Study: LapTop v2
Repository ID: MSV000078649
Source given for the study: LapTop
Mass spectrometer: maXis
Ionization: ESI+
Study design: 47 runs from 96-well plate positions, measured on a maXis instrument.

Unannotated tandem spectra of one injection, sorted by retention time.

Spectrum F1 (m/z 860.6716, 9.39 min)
129.9891 = 12; 131.9386 = 10; 203.0518 = 13; 205.0801 = 11; 225.1104 = 10; 226.9507 = 32; 244.8526 = 11; 263.0868 = 11; 335.9305 = 11; 367.1747 = 9; 416.3045 = 12; 431.1752 = 9; 469.9313 = 17; 499.3546 = 10; 504.2724 = 10; 579.3915 = 12; 661.5049 = 9; 719.4755 = 15; 735.2695 = 9; 777.8573 = 10; 792.5952 = 100; 793.5966 = 33; 794.6000 = 23; 829.0593 = 10; 830.0902 = 9; 830.6241 = 13; 831.1030 = 10; 832.6933 = 10; 838.8676 = 9; 841.6113 = 11; 857.0207 = 12; 857.5948 = 10; 857.6739 = 44; 857.9582 = 12; 858.6792 = 27; 860.6607 = 22

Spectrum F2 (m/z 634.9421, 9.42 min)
97.0669 = 10; 121.1541 = 10; 125.9815 = 8; 129.9948 = 8; 158.9637 = 68; 158.9897 = 11; 159.9654 = 12; 184.8884 = 10; 190.9837 = 9; 211.1611 = 10; 225.1079 = 13; 226.9005 = 14; 226.9505 = 100; 227.9490 = 10; 255.9272 = 9; 265.9599 = 8; 293.1677 = 11; 295.0092 = 9; 320.1984 = 10; 327.1927 = 9; 347.2230 = 10; 349.1934 = 13; 373.1957 = 11; 430.9594 = 9; 502.8832 = 10; 507.0479 = 9; 523.8600 = 11; 573.5009 = 9; 602.4295 = 10; 615.4970 = 8; 631.4767 = 14; 631.9599 = 9; 632.4249 = 9; 632.4930 = 9

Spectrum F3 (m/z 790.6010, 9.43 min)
158.9655 = 11; 159.9711 = 4; 226.9529 = 10; 243.9451 = 5; 265.9662 = 6; 362.9297 = 11; 430.9079 = 5; 455.3088 = 5; 469.9230 = 6; 498.9088 = 5; 743.2397 = 5; 745.9637 = 5; 746.6917 = 5; 749.4982 = 5; 756.5249 = 100; 756.6640 = 5; 756.9520 = 5; 757.0295 = 52; 757.5338 = 27; 758.0269 = 8; 758.5375 = 8; 760.0091 = 5; 764.2017 = 8; 764.5262 = 4; 767.7089 = 5; 767.8276 = 4; 773.8350 = 5; 785.5361 = 5; 786.5908 = 6; 787.1923 = 8; 787.5678 = 7; 787.8787 = 5; 788.0898 = 5; 788.5797 = 6; 788.8757 = 6; 790.5984 = 5

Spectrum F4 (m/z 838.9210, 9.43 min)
140.9996 = 12; 151.1230 = 12; 158.9652 = 22; 221.1452 = 12; 226.9506 = 98; 227.9640 = 14; 265.9618 = 19; 294.9421 = 28; 333.9438 = 22; 362.9264 = 44; 363.9312 = 20; 401.9368 = 23; 428.8665 = 13; 430.9121 = 100; 469.9173 = 15; 498.9046 = 25; 551.3533 = 12; 566.8959 = 32; 637.9100 = 13; 647.9185 = 13; 680.6060 = 14; 694.4787 = 14; 726.5664 = 15; 756.5197 = 12; 756.5757 = 16; 757.0115 = 18; 758.5242 = 13; 759.0062 = 13; 775.5859 = 17; 783.8538 = 15; 800.8420 = 15; 817.8985 = 13; 835.5779 = 21; 835.6865 = 16; 836.0731 = 12; 836.5630 = 16

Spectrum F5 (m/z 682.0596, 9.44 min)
90.9789 = 47; 120.9970 = 45; 158.9591 = 39; 160.8223 = 43; 209.0750 = 41; 226.9502 = 100; 226.9751 = 54; 227.9719 = 52; 265.9613 = 50; 288.1817 = 40; 317.9299 = 42; 320.8760 = 42; 337.1097 = 73; 338.1339 = 43; 365.1375 = 77; 373.2202 = 41; 383.2363 = 42; 486.9070 = 39; 544.3717 = 53; 589.7458 = 49; 610.4874 = 41; 615.4955 = 54; 628.1189 = 42; 633.7732 = 45; 648.7691 = 43; 657.7957 = 42; 659.1275 = 45; 664.0941 = 45; 666.7153 = 39; 678.5047 = 54; 679.4818 = 62; 679.5795 = 54; 680.4634 = 57

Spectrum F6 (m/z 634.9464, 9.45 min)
60.9498 = 11; 76.9409 = 10; 90.9778 = 10; 100.9853 = 11; 124.9354 = 9; 135.1238 = 9; 153.0976 = 9; 158.9617 = 100; 159.9688 = 11; 161.0171 = 9; 187.1460 = 11; 208.8712 = 11; 217.0133 = 9; 226.9518 = 80; 227.9153 = 9; 227.9513 = 11; 245.1458 = 11; 265.9619 = 18; 272.0753 = 9; 291.1128 = 11; 304.9016 = 13; 319.2117 = 12; 320.8659 = 10; 329.2371 = 12; 361.1270 = 10; 430.9070 = 10; 565.3519 = 9; 582.2422 = 9; 589.4474 = 11; 589.7324 = 13; 600.4285 = 11; 630.9390 = 9; 632.5154 = 12; 633.0687 = 10; 633.3835 = 9; 633.4155 = 12

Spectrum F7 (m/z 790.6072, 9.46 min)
158.9619 = 13; 226.9512 = 19; 227.9643 = 10; 273.1884 = 8; 338.9854 = 8; 362.9291 = 13; 365.1284 = 12; 391.9042 = 8; 399.2486 = 9; 402.9324 = 8; 430.9112 = 11; 454.1520 = 8; 515.4541 = 9; 534.3052 = 10; 698.4421 = 9; 719.5576 = 10; 724.4788 = 8; 725.5139 = 10; 734.7864 = 8; 735.5035 = 8; 756.5253 = 100; 757.0334 = 89; 757.5334 = 73; 757.8849 = 8; 758.0403 = 11; 758.5380 = 25; 768.8677 = 9; 770.1530 = 10; 786.1730 = 10; 786.4853 = 9; 787.4448 = 8; 787.5494 = 9; 787.6094 = 9; 788.5670 = 11; 788.6160 = 14; 788.7567 = 11

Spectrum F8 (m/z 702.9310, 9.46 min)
158.9663 = 13; 161.0698 = 5; 175.0177 = 5; 181.0779 = 6; 226.9517 = 100; 227.0155 = 5; 227.9536 = 9; 265.9606 = 14; 287.9426 = 6; 294.9441 = 13; 309.1875 = 5; 336.2487 = 5; 338.1365 = 6; 362.9260 = 31; 362.9829 = 5; 363.9213 = 6; 365.1342 = 18; 378.8468 = 5; 430.9137 = 23; 431.9121 = 10; 474.3268 = 5; 498.8957 = 12; 566.8856 = 5; 568.4103 = 6; 580.0228 = 5; 626.7602 = 6; 634.8890 = 7; 682.1105 = 5; 684.7305 = 5; 699.4895 = 5; 699.5378 = 6; 699.9670 = 5; 700.1301 = 10; 700.4869 = 6; 700.5233 = 7; 701.0090 = 6

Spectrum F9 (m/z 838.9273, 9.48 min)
129.9931 = 9; 156.9099 = 7; 158.9627 = 19; 226.9509 = 100; 228.9698 = 9; 266.9658 = 8; 294.9369 = 15; 295.9333 = 7; 362.9252 = 81; 391.1205 = 7; 430.9146 = 73; 498.9002 = 29; 499.8947 = 8; 551.3394 = 8; 566.8836 = 27; 567.8989 = 7; 568.8978 = 11; 605.8994 = 7; 615.7905 = 7; 634.8638 = 12; 667.4652 = 8; 702.8651 = 17; 756.5016 = 7; 756.5620 = 9; 757.0244 = 11; 758.0314 = 7; 779.5007 = 7; 784.1992 = 8; 795.5442 = 7; 806.5302 = 7; 814.8759 = 9; 834.4913 = 7; 835.1234 = 7; 835.5858 = 16; 835.8994 = 13; 836.6235 = 7

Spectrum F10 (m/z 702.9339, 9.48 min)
129.9891 = 10; 158.9639 = 67; 159.9811 = 7; 203.0578 = 7; 226.9504 = 100; 227.9533 = 13; 228.9570 = 8; 257.0556 = 7; 272.1076 = 7; 279.1626 = 7; 285.1046 = 8; 287.2036 = 7; 292.8727 = 7; 294.9389 = 11; 313.2985 = 7; 316.2090 = 9; 320.8654 = 10; 349.1167 = 9; 362.9273 = 13; 363.9282 = 8; 365.1394 = 18; 397.3628 = 8; 399.3393 = 7; 415.2346 = 7; 417.2311 = 7; 427.8582 = 7; 430.9063 = 7; 430.9404 = 8; 431.3038 = 10; 494.8639 = 7; 496.9452 = 7; 600.4324 = 7; 666.7924 = 8; 677.8055 = 8; 678.4736 = 8; 680.1528 = 10

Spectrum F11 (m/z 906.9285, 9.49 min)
158.9634 = 29; 197.0167 = 11; 226.9512 = 100; 227.0002 = 11; 265.9700 = 19; 294.9343 = 14; 341.8392 = 11; 362.9228 = 65; 430.9123 = 83; 431.9333 = 12; 432.9164 = 12; 464.3230 = 11; 473.8800 = 11; 498.9001 = 39; 498.9731 = 11; 501.8957 = 11; 566.8871 = 35; 634.8783 = 32; 635.8536 = 17; 702.8537 = 16; 753.9581 = 14; 770.8301 = 17; 770.8851 = 12; 792.5856 = 18; 794.8545 = 11; 801.8835 = 11; 809.9448 = 12; 838.8307 = 13; 858.6000 = 10; 870.5924 = 12; 872.6074 = 15; 873.1073 = 20; 874.1124 = 11; 874.6467 = 11; 903.6520 = 14; 904.1393 = 14

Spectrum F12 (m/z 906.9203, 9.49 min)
132.9895 = 11; 147.8436 = 9; 158.9722 = 10; 173.1576 = 11; 178.1013 = 10; 215.2038 = 10; 226.9528 = 100; 265.9619 = 14; 294.9520 = 17; 362.9291 = 80; 363.9269 = 16; 401.9437 = 13; 430.9159 = 69; 432.9788 = 10; 498.9019 = 29; 566.8865 = 38; 568.9131 = 10; 634.8748 = 33; 634.9715 = 9; 702.8727 = 23; 766.4437 = 10; 770.8459 = 14; 772.8652 = 17; 781.4744 = 9; 812.5405 = 10; 838.8597 = 10; 841.9486 = 13; 865.1577 = 12; 872.6063 = 14; 873.1034 = 23; 873.6125 = 21; 891.3565 = 12; 902.6965 = 10; 904.1385 = 15; 904.6521 = 15; 905.1622 = 13

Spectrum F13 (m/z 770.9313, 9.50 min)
97.1007 = 8; 113.0773 = 7; 122.0934 = 7; 129.9878 = 7; 138.1432 = 8; 158.9635 = 74; 159.9664 = 8; 226.9518 = 100; 227.9575 = 8; 233.2235 = 10; 235.0888 = 8; 262.2554 = 22; 280.2588 = 9; 292.9209 = 7; 294.9390 = 10; 314.1268 = 7; 337.1135 = 9; 341.0572 = 7; 362.9261 = 28; 420.8889 = 7; 430.9165 = 11; 430.9512 = 13; 432.2757 = 7; 485.2910 = 12; 486.2898 = 8; 487.2855 = 7; 488.3044 = 8; 489.3376 = 8; 498.9021 = 8; 499.1784 = 8; 513.3210 = 8; 566.8802 = 8; 574.5508 = 7; 645.0782 = 9; 724.4897 = 8; 768.5480 = 9

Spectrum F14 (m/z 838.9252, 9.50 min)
63.9432 = 9; 158.9632 = 13; 159.9664 = 9; 226.9108 = 10; 226.9531 = 100; 227.9586 = 8; 265.9588 = 13; 294.9357 = 12; 307.8987 = 8; 359.8699 = 9; 362.9275 = 52; 363.9897 = 8; 416.6670 = 8; 430.9143 = 68; 431.9161 = 14; 432.9168 = 13; 498.9013 = 11; 532.8952 = 10; 533.2028 = 8; 566.8889 = 24; 567.8845 = 10; 634.8674 = 18; 680.6832 = 8; 702.8625 = 11; 757.0507 = 9; 757.5402 = 9; 769.0334 = 9; 770.8596 = 12; 775.5211 = 9; 816.2404 = 12; 835.4478 = 8; 835.5839 = 10; 835.6155 = 13; 836.0610 = 10; 836.0771 = 9; 838.9307 = 10

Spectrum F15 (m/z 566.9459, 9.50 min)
70.9503 = 8; 90.9770 = 12; 148.9701 = 7; 158.9655 = 56; 159.9689 = 11; 160.9740 = 9; 167.0012 = 15; 184.0145 = 7; 184.8949 = 10; 192.1491 = 10; 218.0809 = 8; 226.9522 = 100; 227.9501 = 9; 243.0178 = 11; 245.1272 = 7; 251.9234 = 10; 252.8870 = 12; 260.2478 = 11; 282.2819 = 26; 283.2849 = 11; 294.9397 = 10; 309.3344 = 7; 310.3075 = 16; 311.3094 = 9; 325.2838 = 6; 327.1729 = 9; 362.9357 = 7; 370.2068 = 7; 371.2834 = 8; 417.7962 = 14; 436.4034 = 8; 478.3414 = 8; 564.5438 = 6; 564.7044 = 22; 565.0353 = 11; 565.3141 = 8

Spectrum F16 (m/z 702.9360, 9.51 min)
54.9880 = 7; 131.9436 = 7; 135.0083 = 7; 142.1759 = 7; 152.8173 = 6; 155.8931 = 8; 158.9644 = 64; 161.0169 = 8; 169.0530 = 7; 175.9714 = 7; 176.0031 = 7; 206.9760 = 7; 226.9519 = 100; 227.9575 = 7; 252.8680 = 7; 257.0880 = 8; 274.1424 = 7; 291.1538 = 10; 291.9144 = 8; 292.2814 = 8; 301.2218 = 12; 307.1873 = 7; 333.1637 = 7; 351.3130 = 7; 362.9287 = 14; 363.9327 = 8; 365.1385 = 9; 401.2817 = 8; 430.9058 = 11; 437.1917 = 13; 440.1834 = 7; 601.3548 = 7; 632.2835 = 7; 666.4969 = 7; 686.8085 = 7; 691.1564 = 7

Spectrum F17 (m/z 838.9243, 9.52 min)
103.8856 = 6; 146.9553 = 7; 158.9625 = 35; 164.9315 = 6; 189.1264 = 5; 205.1920 = 7; 226.9532 = 100; 227.9544 = 11; 230.1154 = 6; 267.0933 = 5; 283.1245 = 6; 294.9335 = 8; 301.2290 = 6; 311.9528 = 6; 330.3570 = 6; 337.2745 = 7; 362.9269 = 22; 363.9307 = 6; 368.9731 = 6; 387.8996 = 6; 403.2443 = 6; 430.9145 = 20; 498.9076 = 13; 529.3669 = 6; 545.3620 = 6; 556.7894 = 6; 566.9044 = 12; 579.2192 = 6; 579.7841 = 6; 611.4526 = 6; 718.5240 = 10; 745.1515 = 6; 757.0276 = 6; 772.8383 = 6; 792.8790 = 7; 803.5873 = 6

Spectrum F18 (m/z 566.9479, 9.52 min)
76.0557 = 8; 106.0697 = 12; 109.9132 = 16; 129.9866 = 15; 131.8227 = 10; 158.9639 = 89; 159.9665 = 12; 181.9917 = 11; 216.9550 = 10; 223.2296 = 14; 225.9325 = 7; 226.8062 = 10; 226.8810 = 7; 226.9526 = 100; 227.9573 = 12; 228.9456 = 12; 230.8550 = 9; 230.9336 = 10; 282.2794 = 28; 283.2818 = 8; 299.3132 = 10; 303.9652 = 10; 310.3057 = 13; 325.1980 = 14; 327.2128 = 8; 337.0956 = 11; 401.2980 = 7; 407.8736 = 7; 501.1935 = 7; 503.2970 = 11; 564.3442 = 9; 564.4167 = 8; 564.5538 = 12; 565.1161 = 8; 565.2060 = 8; 565.3884 = 12

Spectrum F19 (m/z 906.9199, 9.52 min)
90.9760 = 4; 150.0839 = 5; 158.9629 = 34; 159.9690 = 11; 164.9315 = 4; 177.9980 = 5; 178.8506 = 5; 226.9522 = 100; 227.9512 = 9; 228.9946 = 5; 282.1617 = 4; 283.0208 = 5; 294.9456 = 9; 297.0332 = 6; 297.3451 = 5; 362.9260 = 25; 363.9369 = 5; 375.3795 = 5; 420.1737 = 5; 420.8864 = 8; 422.8969 = 5; 429.2550 = 5; 430.9179 = 28; 431.9082 = 5; 438.8415 = 6; 498.9024 = 11; 505.2886 = 5; 543.4272 = 5; 566.8859 = 13; 635.8594 = 6; 736.4808 = 5; 838.8250 = 6; 872.6380 = 8; 874.1221 = 7; 874.5869 = 5; 903.6719 = 6

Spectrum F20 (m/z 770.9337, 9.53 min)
90.9777 = 5; 107.0859 = 11; 158.9640 = 37; 184.8843 = 8; 216.9140 = 7; 224.1244 = 6; 226.9519 = 100; 227.9569 = 5; 228.9552 = 9; 249.1193 = 5; 262.2556 = 20; 262.3052 = 5; 265.9631 = 5; 277.1768 = 5; 280.2709 = 9; 294.9344 = 7; 302.2446 = 5; 304.9714 = 5; 362.9288 = 17; 414.0696 = 5; 430.9108 = 11; 469.2942 = 5; 485.2971 = 7; 498.8959 = 7; 567.8897 = 6; 569.6159 = 5; 572.5338 = 6; 573.5762 = 5; 631.4493 = 5; 696.3948 = 6; 698.9843 = 5; 702.4796 = 5; 745.1569 = 5; 746.1669 = 6; 758.5867 = 5; 766.9951 = 5

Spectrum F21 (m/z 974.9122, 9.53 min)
103.9910 = 5; 112.0921 = 6; 136.8515 = 5; 158.9649 = 37; 189.0498 = 6; 194.0393 = 5; 209.9996 = 6; 218.9232 = 7; 226.9514 = 100; 243.1079 = 7; 243.9955 = 6; 251.0943 = 6; 289.9102 = 6; 294.9377 = 10; 300.0705 = 5; 362.9292 = 31; 362.9799 = 6; 385.2332 = 6; 405.6878 = 5; 430.9135 = 40; 430.9954 = 6; 444.9696 = 7; 498.9030 = 6; 510.7926 = 5; 543.3021 = 6; 560.3329 = 5; 561.2653 = 5; 566.8895 = 10; 623.4944 = 5; 634.8972 = 9; 700.1520 = 6; 713.4372 = 5; 855.6276 = 6; 899.0637 = 5; 962.8776 = 5; 972.7518 = 6

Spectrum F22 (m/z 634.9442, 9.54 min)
45.9202 = 8; 90.9598 = 8; 90.9800 = 8; 128.9612 = 8; 132.0233 = 10; 133.1223 = 7; 158.8964 = 8; 158.9265 = 10; 158.9649 = 62; 159.0769 = 13; 183.0954 = 9; 194.0969 = 9; 223.9872 = 10; 226.9510 = 100; 227.9515 = 20; 228.9487 = 9; 228.9909 = 11; 229.0872 = 8; 239.1438 = 9; 252.1281 = 7; 304.3735 = 9; 304.9774 = 8; 309.2219 = 9; 322.1989 = 10; 323.1848 = 8; 359.8918 = 8; 362.9251 = 14; 375.2474 = 7; 383.2168 = 7; 430.9159 = 14; 563.8246 = 8; 592.8065 = 7; 599.4094 = 9; 602.4317 = 7; 630.4584 = 10; 632.4172 = 9

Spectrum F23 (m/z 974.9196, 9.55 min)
141.0492 = 5; 158.9644 = 42; 168.9234 = 5; 221.7459 = 6; 226.9521 = 100; 227.9639 = 5; 228.9588 = 5; 255.0604 = 5; 286.9825 = 7; 294.9452 = 7; 329.3015 = 5; 352.8996 = 5; 360.9866 = 5; 362.9264 = 29; 364.0648 = 5; 376.9558 = 5; 419.2436 = 5; 426.7236 = 7; 430.9130 = 30; 430.9677 = 5; 431.9294 = 5; 435.2815 = 6; 463.2566 = 5; 469.9187 = 8; 498.9003 = 9; 499.2706 = 5; 500.7691 = 5; 515.8867 = 6; 540.8929 = 5; 566.8836 = 11; 568.8871 = 5; 634.8719 = 9; 635.4890 = 5; 643.0280 = 5; 907.4714 = 5; 944.5010 = 5

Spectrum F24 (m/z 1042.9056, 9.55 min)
158.9626 = 31; 196.1385 = 22; 216.9104 = 16; 223.1577 = 16; 226.9521 = 72; 265.9632 = 16; 311.3340 = 16; 362.9230 = 100; 371.0183 = 18; 430.9164 = 81; 431.9180 = 19; 472.9237 = 16; 485.1622 = 15; 498.8997 = 73; 534.4008 = 15; 566.8881 = 31; 567.8951 = 19; 571.4523 = 16; 602.4659 = 21; 615.7361 = 20; 634.8737 = 58; 635.8777 = 18; 638.5128 = 17; 687.3022 = 17; 702.8544 = 76; 770.8594 = 49; 772.8423 = 20; 838.8411 = 55; 838.9721 = 17; 846.2394 = 15; 893.8097 = 15; 902.7615 = 18; 906.8419 = 22; 908.4824 = 16; 966.3642 = 16; 977.7489 = 16

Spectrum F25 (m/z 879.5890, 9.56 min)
124.9431 = 12; 129.9901 = 17; 141.9954 = 12; 158.9608 = 24; 163.1024 = 11; 216.9351 = 11; 226.9501 = 61; 260.0933 = 12; 263.1521 = 11; 265.9656 = 18; 268.9791 = 14; 286.9910 = 100; 287.0239 = 23; 287.9955 = 14; 288.9755 = 12; 303.1501 = 10; 304.9996 = 17; 319.1720 = 11; 333.1557 = 10; 333.9511 = 11; 345.8510 = 11; 362.9167 = 13; 362.9880 = 11; 366.8131 = 10; 379.9190 = 10; 423.9022 = 12; 430.9155 = 20; 461.2055 = 20; 469.9288 = 10; 472.8805 = 16; 543.4395 = 11; 825.1655 = 12; 845.6187 = 12; 846.6039 = 11; 875.6008 = 11; 876.6874 = 14

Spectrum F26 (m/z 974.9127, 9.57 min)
122.9889 = 9; 158.9665 = 20; 178.1300 = 11; 226.9486 = 100; 287.0123 = 10; 294.9384 = 17; 295.9774 = 14; 322.1736 = 9; 354.8916 = 10; 362.9236 = 77; 363.9189 = 16; 363.9468 = 9; 365.1086 = 8; 365.1341 = 10; 400.9698 = 8; 430.9118 = 72; 432.5142 = 8; 432.9082 = 17; 492.2966 = 9; 498.8999 = 41; 499.9146 = 10; 566.8851 = 54; 567.8926 = 21; 634.8710 = 28; 637.0106 = 8; 700.4123 = 8; 702.8611 = 11; 770.8488 = 23; 838.8325 = 14; 840.8635 = 9; 841.7787 = 8; 906.8105 = 10; 931.3215 = 9; 945.8390 = 8; 970.6913 = 9; 971.3583 = 11

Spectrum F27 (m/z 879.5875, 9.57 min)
90.9767 = 8; 129.9883 = 13; 140.1507 = 8; 158.9648 = 24; 158.9973 = 7; 192.8189 = 7; 197.9732 = 9; 200.9502 = 14; 207.1155 = 9; 218.9092 = 8; 226.9519 = 61; 228.9485 = 7; 233.8762 = 8; 265.9584 = 19; 268.9754 = 9; 286.9880 = 100; 301.1726 = 8; 305.0019 = 16; 325.1931 = 7; 397.1404 = 9; 401.9591 = 7; 430.9126 = 17; 472.9319 = 8; 498.9130 = 11; 501.3117 = 7; 513.3351 = 9; 569.3526 = 7; 585.3541 = 7; 625.2808 = 8; 643.5177 = 7; 648.8090 = 8; 679.4314 = 7; 732.7756 = 9; 803.6122 = 8; 860.2430 = 7; 874.8035 = 8

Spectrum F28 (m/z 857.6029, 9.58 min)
88.9229 = 12; 118.1138 = 13; 135.1119 = 14; 146.0569 = 16; 156.0689 = 13; 158.9625 = 46; 158.9917 = 13; 177.0514 = 14; 187.0475 = 13; 226.9510 = 84; 227.9531 = 20; 240.0318 = 12; 250.8854 = 13; 283.0145 = 100; 284.9834 = 13; 286.9877 = 23; 315.1594 = 13; 339.0942 = 13; 352.8947 = 14; 359.1788 = 14; 362.9229 = 20; 364.9148 = 13; 493.2898 = 12; 575.4971 = 23; 575.5398 = 15; 576.5081 = 19; 632.4066 = 14; 634.9044 = 12; 742.5561 = 13; 786.0355 = 13; 792.5978 = 14; 793.5897 = 17; 811.8806 = 15; 839.2766 = 16; 855.5612 = 16; 855.6240 = 21

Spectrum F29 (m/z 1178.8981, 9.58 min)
158.9630 = 40; 226.9513 = 100; 226.9887 = 21; 265.9645 = 26; 294.9314 = 18; 362.9291 = 28; 391.2027 = 18; 430.9092 = 39; 433.1223 = 24; 447.9090 = 20; 498.8962 = 25; 549.4401 = 19; 566.8902 = 27; 567.9443 = 19; 624.8433 = 19; 634.8743 = 54; 664.4060 = 21; 679.2292 = 18; 702.8602 = 46; 702.9617 = 19; 768.7388 = 20; 770.8536 = 52; 771.8583 = 29; 788.0565 = 18; 838.8283 = 41; 839.8386 = 24; 896.8276 = 21; 906.8242 = 70; 907.8312 = 29; 940.8069 = 22; 974.8139 = 22; 1042.3907 = 22; 1042.8049 = 25; 1076.8248 = 26; 1110.7792 = 33; 1111.3440 = 21

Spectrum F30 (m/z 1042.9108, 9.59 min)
158.9785 = 17; 226.9283 = 7; 226.9751 = 97; 227.9707 = 12; 269.0157 = 8; 294.9774 = 7; 362.9637 = 76; 401.9649 = 7; 430.9588 = 100; 483.6552 = 7; 498.9541 = 42; 499.3189 = 12; 499.9589 = 9; 500.9689 = 10; 566.9523 = 54; 568.9816 = 7; 634.9377 = 46; 684.5727 = 8; 701.0449 = 7; 702.9354 = 25; 703.0314 = 8; 703.9523 = 12; 770.9332 = 41; 771.9333 = 12; 787.4539 = 7; 838.9235 = 31; 863.4582 = 7; 873.4385 = 9; 906.9262 = 22; 907.9368 = 8; 917.8572 = 8; 928.6673 = 8; 940.9092 = 7; 972.7391 = 8; 975.4017 = 7; 1042.9105 = 8
